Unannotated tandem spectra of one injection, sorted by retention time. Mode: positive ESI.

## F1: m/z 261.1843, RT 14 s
  productMz:87.0453 y:32
  productMz:145.1032 y:19
  productMz:149.0231 y:231
  productMz:205.1252 y:103
  productMz:249.0849 y:24
  productMz:261.1844 y:1000

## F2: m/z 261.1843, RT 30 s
  productMz:87.0451 y:28
  productMz:109.0217 y:23
  productMz:116.0542 y:40
  productMz:149.0251 y:207
  productMz:169.2021 y:23
  productMz:205.1251 y:117
  productMz:252.8693 y:26
  productMz:261.1844 y:1000

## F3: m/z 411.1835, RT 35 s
  productMz:84.0453 y:15
  productMz:84.0817 y:26
  productMz:85.0296 y:23
  productMz:86.0978 y:26
  productMz:110.0724 y:25
  productMz:113.0362 y:18
  productMz:116.0721 y:21
  productMz:120.0809 y:234
  productMz:136.0772 y:69
  productMz:137.0606 y:23
  productMz:166.0884 y:198
  productMz:184.0744 y:18
  productMz:249.0758 y:17
  productMz:250.0842 y:38
  productMz:251.0927 y:102
  productMz:280.1339 y:67
  productMz:301.1436 y:22
  productMz:366.9183 y:16
  productMz:411.1831 y:1000

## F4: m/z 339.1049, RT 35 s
  productMz:83.0503 y:49
  productMz:84.0819 y:68
  productMz:86.0974 y:60
  productMz:87.0448 y:53
  productMz:95.0497 y:47
  productMz:95.0867 y:61
  productMz:97.0298 y:55
  productMz:99.0452 y:72
  productMz:101.0607 y:58
  productMz:109.0660 y:47
  productMz:110.0726 y:73
  productMz:116.0719 y:59
  productMz:120.0809 y:1000
  productMz:121.0410 y:235
  productMz:136.0768 y:81
  productMz:137.0603 y:48
  productMz:139.0407 y:83
  productMz:139.0519 y:567
  productMz:165.0561 y:49
  productMz:166.0861 y:705
  productMz:182.0826 y:73
  productMz:185.0444 y:159
  productMz:206.0951 y:162
  productMz:207.1153 y:57
  productMz:209.1034 y:50
  productMz:261.1338 y:146
  productMz:272.1740 y:64
  productMz:321.1478 y:64

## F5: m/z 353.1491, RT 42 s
  productMz:133.0175 y:74
  productMz:140.0698 y:31
  productMz:151.0296 y:42
  productMz:173.0506 y:38
  productMz:189.0457 y:80
  productMz:191.0588 y:393
  productMz:192.0416 y:45
  productMz:192.0639 y:40
  productMz:209.0696 y:107
  productMz:219.0536 y:1000
  productMz:220.0572 y:96
  productMz:237.0644 y:184
  productMz:307.1417 y:153
  productMz:308.1498 y:21

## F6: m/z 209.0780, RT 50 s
  productMz:87.0447 y:71
  productMz:95.0506 y:63
  productMz:95.0870 y:77
  productMz:99.0456 y:63
  productMz:105.0713 y:51
  productMz:107.0872 y:58
  productMz:109.0663 y:62
  productMz:121.0664 y:87
  productMz:123.0458 y:69
  productMz:123.0822 y:70
  productMz:125.0614 y:52
  productMz:135.0821 y:52
  productMz:149.0618 y:183
  productMz:149.0979 y:50
  productMz:151.0751 y:103
  productMz:161.0682 y:52
  productMz:167.0727 y:1000
  productMz:177.0572 y:68
  productMz:181.0885 y:102
  productMz:187.0305 y:210
  productMz:187.0479 y:145
  productMz:191.0825 y:88
  productMz:192.1046 y:97
  productMz:193.0881 y:71
  productMz:203.9381 y:93
  productMz:205.0403 y:86
  productMz:205.0588 y:229
  productMz:209.0817 y:619

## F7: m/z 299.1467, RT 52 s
  productMz:81.0712 y:19
  productMz:84.0817 y:20
  productMz:87.0454 y:58
  productMz:89.0611 y:42
  productMz:90.0557 y:17
  productMz:95.0503 y:23
  productMz:95.0867 y:20
  productMz:97.0658 y:19
  productMz:99.0451 y:24
  productMz:100.0769 y:25
  productMz:109.0661 y:19
  productMz:112.0883 y:74
  productMz:116.0719 y:49
  productMz:120.0816 y:22
  productMz:132.1027 y:17
  productMz:133.0873 y:54
  productMz:140.1445 y:44
  productMz:183.1153 y:17
  productMz:187.1102 y:44
  productMz:203.0251 y:49
  productMz:211.1825 y:41
  productMz:235.1195 y:21
  productMz:241.1083 y:54
  productMz:256.2410 y:19
  productMz:276.0020 y:19
  productMz:277.0642 y:21
  productMz:281.1392 y:49
  productMz:299.1512 y:1000

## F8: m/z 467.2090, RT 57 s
  productMz:83.8834 y:11
  productMz:123.0452 y:26
  productMz:140.0683 y:14
  productMz:155.0719 y:19
  productMz:249.1602 y:15
  productMz:289.0722 y:16
  productMz:413.1363 y:17
  productMz:467.2092 y:1000

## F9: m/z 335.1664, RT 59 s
  productMz:85.0297 y:33
  productMz:86.0973 y:8
  productMz:99.0451 y:16
  productMz:103.0404 y:33
  productMz:107.0865 y:7
  productMz:120.0816 y:8
  productMz:123.0464 y:7
  productMz:127.0392 y:57
  productMz:146.0605 y:7
  productMz:175.0369 y:11
  productMz:191.0311 y:15
  productMz:194.2305 y:8
  productMz:229.1004 y:12
  productMz:276.1410 y:7
  productMz:312.0201 y:9
  productMz:313.9750 y:7
  productMz:319.1339 y:14
  productMz:335.1671 y:1000

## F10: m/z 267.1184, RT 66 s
  productMz:81.0712 y:281
  productMz:89.0608 y:124
  productMz:93.0709 y:129
  productMz:95.0500 y:159
  productMz:95.0871 y:304
  productMz:99.0454 y:314
  productMz:99.0817 y:109
  productMz:101.0611 y:106
  productMz:107.0865 y:104
  productMz:109.0657 y:161
  productMz:120.0808 y:537
  productMz:123.0818 y:118
  productMz:125.0610 y:126
  productMz:136.0628 y:114
  productMz:139.0515 y:259
  productMz:139.0760 y:120
  productMz:165.0924 y:121
  productMz:166.0861 y:1000
  productMz:167.0716 y:152
  productMz:191.0724 y:125
  productMz:207.0996 y:507
  productMz:209.0789 y:511
  productMz:209.1195 y:104
  productMz:221.1311 y:130
  productMz:244.8891 y:325
  productMz:245.0145 y:139
  productMz:249.0903 y:142
  productMz:251.0911 y:227

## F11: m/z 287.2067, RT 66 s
  productMz:84.0818 y:77
  productMz:87.0451 y:79
  productMz:90.9779 y:93
  productMz:111.0456 y:93
  productMz:112.0883 y:85
  productMz:114.1041 y:109
  productMz:116.0720 y:121
  productMz:123.0457 y:314
  productMz:127.0401 y:82
  productMz:130.0883 y:56
  productMz:130.0989 y:148
  productMz:135.0457 y:341
  productMz:139.0388 y:262
  productMz:151.0405 y:134
  productMz:158.0942 y:112
  productMz:163.0408 y:115
  productMz:165.0568 y:646
  productMz:166.0580 y:366
  productMz:182.1564 y:584
  productMz:184.1695 y:212
  productMz:226.1453 y:79
  productMz:228.1588 y:199
  productMz:230.0844 y:138
  productMz:261.0583 y:169
  productMz:270.1831 y:108
  productMz:271.1231 y:116
  productMz:279.0703 y:94
  productMz:287.2068 y:1000

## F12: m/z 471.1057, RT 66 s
  productMz:139.0403 y:43
  productMz:140.0681 y:1000
  productMz:141.0730 y:69
  productMz:169.0604 y:35
  productMz:291.0890 y:53
  productMz:317.0899 y:178
  productMz:339.0698 y:44
  productMz:439.9193 y:40

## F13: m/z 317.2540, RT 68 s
  productMz:84.0814 y:33
  productMz:86.0970 y:34
  productMz:211.1802 y:169
  productMz:212.1642 y:548
  productMz:213.1676 y:86
  productMz:256.2379 y:448
  productMz:257.2213 y:1000
  productMz:258.2252 y:193
  productMz:259.1145 y:68

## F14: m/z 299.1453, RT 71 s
  productMz:81.0707 y:50
  productMz:86.0974 y:64
  productMz:87.0454 y:157
  productMz:89.0609 y:178
  productMz:95.0500 y:61
  productMz:95.0870 y:49
  productMz:99.0453 y:64
  productMz:100.0766 y:54
  productMz:103.0401 y:91
  productMz:112.0883 y:176
  productMz:114.0924 y:47
  productMz:119.0863 y:54
  productMz:133.0877 y:137
  productMz:139.0508 y:70
  productMz:168.1401 y:134
  productMz:181.0872 y:50
  productMz:183.1038 y:127
  productMz:211.1804 y:749
  productMz:212.1867 y:108
  productMz:222.1510 y:67
  productMz:228.1253 y:60
  productMz:241.1069 y:102
  productMz:253.1302 y:62
  productMz:256.2134 y:69
  productMz:256.2377 y:1000
  productMz:257.2404 y:195
  productMz:281.1420 y:318
  productMz:283.1788 y:57

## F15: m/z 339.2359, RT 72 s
  productMz:121.0410 y:37
  productMz:156.0776 y:21
  productMz:181.0831 y:94
  productMz:208.1084 y:24
  productMz:219.1139 y:34
  productMz:279.1423 y:125
  productMz:279.1754 y:50
  productMz:279.2038 y:1000
  productMz:280.2068 y:181

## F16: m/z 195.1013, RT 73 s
  productMz:79.0554 y:134
  productMz:81.0711 y:144
  productMz:89.0602 y:959
  productMz:91.0557 y:133
  productMz:93.0704 y:203
  productMz:95.0495 y:185
  productMz:99.0445 y:158
  productMz:107.0857 y:490
  productMz:109.0663 y:284
  productMz:109.9600 y:122
  productMz:116.0722 y:137
  productMz:121.0662 y:125
  productMz:121.1028 y:122
  productMz:125.0612 y:117
  productMz:131.0856 y:194
  productMz:133.0857 y:309
  productMz:133.1028 y:133
  productMz:134.1086 y:353
  productMz:135.0459 y:227
  productMz:135.0803 y:345
  productMz:137.0596 y:276
  productMz:149.0960 y:396
  productMz:150.0928 y:136
  productMz:151.0755 y:289
  productMz:153.0927 y:200
  productMz:177.0907 y:403
  productMz:179.0692 y:260
  productMz:195.1041 y:1000

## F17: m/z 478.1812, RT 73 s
  productMz:113.0724 y:117
  productMz:115.0872 y:57
  productMz:116.0726 y:27
  productMz:123.0451 y:31
  productMz:128.1547 y:20
  productMz:140.0694 y:44
  productMz:151.0408 y:112
  productMz:159.0763 y:1000
  productMz:160.0814 y:46
  productMz:165.0546 y:23
  productMz:176.1028 y:978
  productMz:177.1075 y:46
  productMz:249.1589 y:26
  productMz:303.0861 y:255
  productMz:304.0945 y:25

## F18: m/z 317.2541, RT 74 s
  productMz:84.0813 y:32
  productMz:86.0968 y:25
  productMz:139.0389 y:25
  productMz:211.1802 y:149
  productMz:212.1642 y:534
  productMz:213.1675 y:81
  productMz:256.2379 y:417
  productMz:257.2214 y:1000
  productMz:258.2250 y:196
  productMz:259.1145 y:28
  productMz:299.2442 y:22

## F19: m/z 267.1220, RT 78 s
  productMz:79.0554 y:85
  productMz:81.0709 y:119
  productMz:89.0609 y:108
  productMz:93.0711 y:99
  productMz:95.0502 y:224
  productMz:95.0866 y:140
  productMz:99.0452 y:264
  productMz:109.0658 y:150
  productMz:112.0881 y:117
  productMz:116.0714 y:89
  productMz:121.0658 y:116
  productMz:123.0445 y:94
  productMz:125.0608 y:92
  productMz:136.0628 y:147
  productMz:139.0406 y:99
  productMz:139.0513 y:125
  productMz:206.0288 y:86
  productMz:207.0993 y:430
  productMz:209.0614 y:136
  productMz:209.0814 y:491
  productMz:216.8926 y:132
  productMz:227.0022 y:106
  productMz:244.8887 y:405
  productMz:245.0103 y:1000
  productMz:246.0148 y:90
  productMz:249.1232 y:328
  productMz:250.1100 y:97
  productMz:263.0244 y:89

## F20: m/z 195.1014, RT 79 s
  productMz:89.0602 y:841
  productMz:91.0554 y:114
  productMz:93.0704 y:219
  productMz:95.0495 y:215
  productMz:99.0443 y:235
  productMz:105.0704 y:161
  productMz:107.0495 y:174
  productMz:107.0858 y:499
  productMz:109.0651 y:298
  productMz:121.1013 y:157
  productMz:123.0804 y:161
  productMz:125.0609 y:114
  productMz:131.0855 y:223
  productMz:133.0859 y:282
  productMz:133.1026 y:126
  productMz:134.1067 y:310
  productMz:135.0441 y:287
  productMz:135.0805 y:376
  productMz:137.0596 y:402
  productMz:149.0960 y:427
  productMz:150.0927 y:174
  productMz:151.0406 y:129
  productMz:151.0753 y:270
  productMz:151.1136 y:112
  productMz:153.0909 y:194
  productMz:177.0908 y:394
  productMz:179.0689 y:320
  productMz:195.1039 y:1000

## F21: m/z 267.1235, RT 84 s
  productMz:81.0709 y:89
  productMz:91.0553 y:98
  productMz:95.0502 y:167
  productMz:95.0865 y:111
  productMz:99.0454 y:249
  productMz:109.0660 y:235
  productMz:111.0817 y:198
  productMz:112.0879 y:169
  productMz:123.0453 y:197
  productMz:125.0606 y:172
  productMz:139.0412 y:84
  productMz:139.0517 y:286
  productMz:149.0977 y:171
  productMz:151.0762 y:101
  productMz:165.0924 y:88
  productMz:167.0716 y:231
  productMz:191.0717 y:91
  productMz:191.1082 y:93
  productMz:207.0996 y:462
  productMz:209.0815 y:308
  productMz:209.1181 y:85
  productMz:224.1277 y:100
  productMz:244.8891 y:217
  productMz:245.0101 y:1000
  productMz:246.0161 y:99
  productMz:249.1236 y:239
  productMz:251.1413 y:111
  productMz:263.0233 y:99

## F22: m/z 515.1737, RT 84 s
  productMz:102.0565 y:15
  productMz:103.9146 y:12
  productMz:117.8807 y:13
  productMz:136.0398 y:14
  productMz:140.0680 y:102
  productMz:185.8073 y:17
  productMz:220.0552 y:15
  productMz:220.0735 y:21
  productMz:280.7822 y:14
  productMz:283.1561 y:19
  productMz:294.9457 y:15
  productMz:317.0840 y:149
  productMz:344.0028 y:62
  productMz:405.1222 y:16
  productMz:515.1744 y:1000

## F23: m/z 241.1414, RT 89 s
  productMz:81.0705 y:103
  productMz:93.0704 y:102
  productMz:95.0495 y:244
  productMz:95.0858 y:125
  productMz:97.0651 y:113
  productMz:99.0444 y:246
  productMz:102.0916 y:164
  productMz:107.0859 y:117
  productMz:109.0650 y:201
  productMz:111.0808 y:102
  productMz:123.0805 y:197
  productMz:125.0612 y:90
  productMz:125.0961 y:97
  productMz:135.0819 y:87
  productMz:137.0975 y:86
  productMz:149.0962 y:152
  productMz:153.0913 y:98
  productMz:165.0916 y:103
  productMz:167.0717 y:89
  productMz:181.0491 y:158
  productMz:181.0854 y:152
  productMz:183.1017 y:124
  productMz:195.1040 y:126
  productMz:207.1408 y:105
  productMz:217.9591 y:94
  productMz:223.0953 y:142
  productMz:223.1359 y:93
  productMz:241.1443 y:1000

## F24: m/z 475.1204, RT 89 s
  productMz:86.0974 y:31
  productMz:97.0663 y:19
  productMz:104.9932 y:18
  productMz:123.0450 y:28
  productMz:129.9867 y:20
  productMz:140.0699 y:106
  productMz:151.0398 y:39
  productMz:159.0784 y:41
  productMz:176.1047 y:37
  productMz:182.0303 y:97
  productMz:199.1129 y:36
  productMz:216.1089 y:19
  productMz:217.1254 y:23
  productMz:217.1460 y:23
  productMz:261.1152 y:35
  productMz:475.1203 y:1000

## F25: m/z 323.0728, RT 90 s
  productMz:85.0294 y:145
  productMz:86.0613 y:150
  productMz:87.0454 y:209
  productMz:89.0605 y:48
  productMz:95.0500 y:66
  productMz:97.0298 y:52
  productMz:97.0658 y:79
  productMz:99.0454 y:138
  productMz:116.0713 y:64
  productMz:120.0818 y:107
  productMz:123.0458 y:44
  productMz:127.0399 y:66
  productMz:128.0723 y:51
  productMz:131.0825 y:50
  productMz:139.0401 y:58
  productMz:145.0513 y:49
  productMz:159.0790 y:45
  productMz:161.0206 y:535
  productMz:166.0877 y:80
  productMz:181.0518 y:286
  productMz:185.0420 y:810
  productMz:203.0558 y:200
  productMz:280.1751 y:337
  productMz:304.1477 y:80
  productMz:305.1400 y:56
  productMz:307.1202 y:51
  productMz:307.1552 y:78
  productMz:323.0774 y:1000

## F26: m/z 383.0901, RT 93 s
  productMz:81.0711 y:49
  productMz:84.0453 y:40
  productMz:95.0502 y:53
  productMz:109.1027 y:39
  productMz:110.0723 y:82
  productMz:120.0817 y:58
  productMz:136.0517 y:48
  productMz:139.0404 y:59
  productMz:140.0684 y:410
  productMz:145.0502 y:55
  productMz:150.0678 y:40
  productMz:185.0433 y:66
  productMz:189.0879 y:45
  productMz:215.0347 y:235
  productMz:220.0738 y:43
  productMz:221.0815 y:208
  productMz:223.9785 y:52
  productMz:233.0415 y:321
  productMz:234.1272 y:261
  productMz:237.9592 y:70
  productMz:246.9964 y:172
  productMz:252.1338 y:1000
  productMz:272.9048 y:44
  productMz:314.9978 y:46
  productMz:334.0169 y:53
  productMz:338.2118 y:85
  productMz:344.0021 y:147
  productMz:365.1663 y:52

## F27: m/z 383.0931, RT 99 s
  productMz:81.0709 y:9
  productMz:84.0817 y:9
  productMz:85.0296 y:9
  productMz:89.0610 y:10
  productMz:110.0724 y:17
  productMz:123.0447 y:9
  productMz:123.0814 y:12
  productMz:138.0559 y:8
  productMz:139.0406 y:32
  productMz:139.0509 y:13
  productMz:140.0697 y:40
  productMz:153.0919 y:14
  productMz:171.1031 y:27
  productMz:185.0828 y:10
  productMz:187.1339 y:14
  productMz:215.0312 y:118
  productMz:223.9781 y:10
  productMz:233.0416 y:77
  productMz:237.9583 y:12
  productMz:241.9896 y:11
  productMz:246.9958 y:39
  productMz:252.1371 y:16
  productMz:314.9981 y:14
  productMz:338.2141 y:38
  productMz:343.9979 y:62
  productMz:365.1639 y:8
  productMz:367.0826 y:13
  productMz:383.0938 y:1000

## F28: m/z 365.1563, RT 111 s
  productMz:81.0708 y:270
  productMz:84.0820 y:123
  productMz:86.0977 y:421
  productMz:87.0455 y:280
  productMz:93.0710 y:123
  productMz:95.0502 y:258
  productMz:97.0294 y:247
  productMz:99.0452 y:133
  productMz:112.0880 y:115
  productMz:121.0409 y:117
  productMz:123.0456 y:142
  productMz:123.0817 y:112
  productMz:125.0612 y:280
  productMz:127.0770 y:111
  productMz:136.0772 y:124
  productMz:139.0514 y:155
  productMz:153.0548 y:502
  productMz:157.1351 y:115
  productMz:165.0558 y:155
  productMz:167.0702 y:743
  productMz:168.0740 y:625
  productMz:185.0809 y:1000
  productMz:186.0863 y:121
  productMz:259.0687 y:149
  productMz:324.2041 y:167
  productMz:333.1502 y:586
  productMz:347.1650 y:560
  productMz:348.1765 y:120

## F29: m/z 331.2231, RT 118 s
  productMz:118.0863 y:28
  productMz:123.0440 y:47
  productMz:125.0963 y:22
  productMz:137.0598 y:27
  productMz:149.0594 y:28
  productMz:167.0701 y:21
  productMz:169.0493 y:79
  productMz:177.0674 y:24
  productMz:189.1116 y:41
  productMz:210.1485 y:53
  productMz:228.1591 y:1000
  productMz:229.1624 y:165
  productMz:230.1383 y:41
  productMz:287.0798 y:28
  productMz:331.2273 y:48

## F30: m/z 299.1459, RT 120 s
  productMz:81.0704 y:535
  productMz:84.0813 y:386
  productMz:85.0653 y:406
  productMz:86.0969 y:422
  productMz:87.0445 y:521
  productMz:89.0602 y:422
  productMz:95.0494 y:746
  productMz:95.0860 y:363
  productMz:99.0443 y:947
  productMz:109.0650 y:427
  productMz:120.0809 y:461
  productMz:123.0441 y:430
  productMz:123.0803 y:400
  productMz:123.1185 y:536
  productMz:135.0805 y:390
  productMz:143.0943 y:1000
  productMz:153.0909 y:378
  productMz:155.0706 y:481
  productMz:181.0882 y:396
  productMz:183.0771 y:363
  productMz:193.1410 y:632
  productMz:195.1030 y:366
  productMz:202.1073 y:483
  productMz:211.1804 y:518
  productMz:216.1232 y:385
  productMz:250.1544 y:531
  productMz:256.2379 y:446
  productMz:281.1430 y:468

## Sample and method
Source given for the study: environmental samples
Instrument: Q Exactive
Study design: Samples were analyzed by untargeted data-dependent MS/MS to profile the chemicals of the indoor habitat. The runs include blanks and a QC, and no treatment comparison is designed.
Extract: 50% ethanol swab
Material: surface swab
Setting: roommates apartment
Dataset: MS Human Habitat Group 4
Tags: Room, floor, furniture, environment
Repository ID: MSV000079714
